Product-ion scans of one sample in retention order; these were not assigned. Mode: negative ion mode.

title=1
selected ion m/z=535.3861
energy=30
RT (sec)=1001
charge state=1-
#m/z;intensité
67.055;8
74.971;9
94.980;19
295.059;9
489.381;100
490.378;16
523.607;11

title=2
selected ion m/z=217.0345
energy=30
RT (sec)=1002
#m/z;intensité
54.006;1
57.973;1
69.933;1
85.012;1
86.008;7
87.005;7
130.015;1
131.962;1
133.009;1
143.035;2
144.031;8
151.809;1
171.030;7
172.027;23
174.042;1
197.001;1
199.022;2
200.019;4
217.033;100

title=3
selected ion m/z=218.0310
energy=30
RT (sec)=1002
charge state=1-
#m/z;intensité
86.008;3
87.005;6
143.035;1
144.031;5
145.029;5
171.030;2
172.027;16
173.023;14
174.042;1
175.039;1
200.019;3
201.016;2
218.031;100

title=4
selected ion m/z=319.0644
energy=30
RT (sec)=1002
#m/z;intensité
55.012;10
98.909;8
130.017;36
131.012;42
145.028;11
173.027;55
174.024;100
175.019;62
187.043;25
188.040;59
189.036;25
214.994;35
229.214;10
234.999;17
244.026;17
245.027;13
257.050;12
276.055;31
278.989;25
287.040;31
288.034;27
298.992;34
300.059;20
301.055;70
302.049;56

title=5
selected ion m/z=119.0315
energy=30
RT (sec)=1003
#m/z;intensité
54.744;35
63.662;40
68.494;41
70.462;100
74.426;39
75.455;40
82.845;42
86.828;36

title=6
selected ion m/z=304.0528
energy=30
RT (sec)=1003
#m/z;intensité
108.852;5
129.018;13
130.016;23
131.012;16
144.031;19
145.029;25
154.992;9
159.043;11
172.030;13
173.027;97
174.022;100
175.019;33
220.983;10
234.184;12
236.997;5
242.035;12
243.031;21
244.029;8
244.983;12
258.041;6
260.046;9
261.044;22
262.039;12
264.992;13
282.982;11
285.048;9
286.041;47
287.040;68

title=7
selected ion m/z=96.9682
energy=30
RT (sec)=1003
#m/z;intensité
52.050;2
59.931;2
72.962;3
74.907;3
78.957;100

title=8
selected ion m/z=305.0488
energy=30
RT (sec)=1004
#m/z;intensité
129.020;5
130.017;15
131.012;16
144.031;5
145.028;11
154.992;3
172.030;4
173.027;45
174.024;100
175.019;50
181.006;6
201.013;4
216.990;4
220.983;5
234.187;11
243.031;8
244.029;12
244.983;6
258.041;3
259.043;4
260.046;3
261.044;12
262.038;14
264.992;11
284.993;4
286.041;12
287.039;59
288.034;44

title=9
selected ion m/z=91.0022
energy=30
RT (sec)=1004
#m/z;intensité
52.678;80
60.667;72
72.534;100

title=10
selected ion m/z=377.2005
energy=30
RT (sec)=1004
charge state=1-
#m/z;intensité
73.028;94
74.031;2
136.990;100
292.984;3
309.174;9
316.982;3

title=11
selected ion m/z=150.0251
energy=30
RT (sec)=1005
#m/z;intensité
103.000;9
104.020;53
105.016;88
129.020;8
130.017;58
131.012;100

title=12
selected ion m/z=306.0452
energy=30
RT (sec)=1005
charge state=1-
#m/z;intensité
71.979;2
129.020;3
130.016;15
131.012;30
145.028;5
170.986;2
173.027;14
174.024;99
175.019;100
217.033;3
218.031;7
219.027;5
220.983;2
234.188;7
235.190;2
243.031;4
244.029;11
245.027;6
248.925;2
261.044;7
262.039;22
263.035;12
264.988;3
266.986;15
287.039;23
288.033;78
288.233;2
289.032;25

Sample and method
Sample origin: Homo sapiens
Acquired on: Agilent 6545 QTOF
Study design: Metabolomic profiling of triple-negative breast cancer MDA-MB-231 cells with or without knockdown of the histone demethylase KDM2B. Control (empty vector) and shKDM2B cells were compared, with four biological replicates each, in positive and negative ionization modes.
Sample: strain: MDA-MB-231; extract: 80% methanol; genotype: control (empty vector); material: breast cancer cells; chromatography: Reversed phase; Agilent InfityLab Poroshell 120 SB-C18 (100 x 2.1mm, 2.7um)
Title: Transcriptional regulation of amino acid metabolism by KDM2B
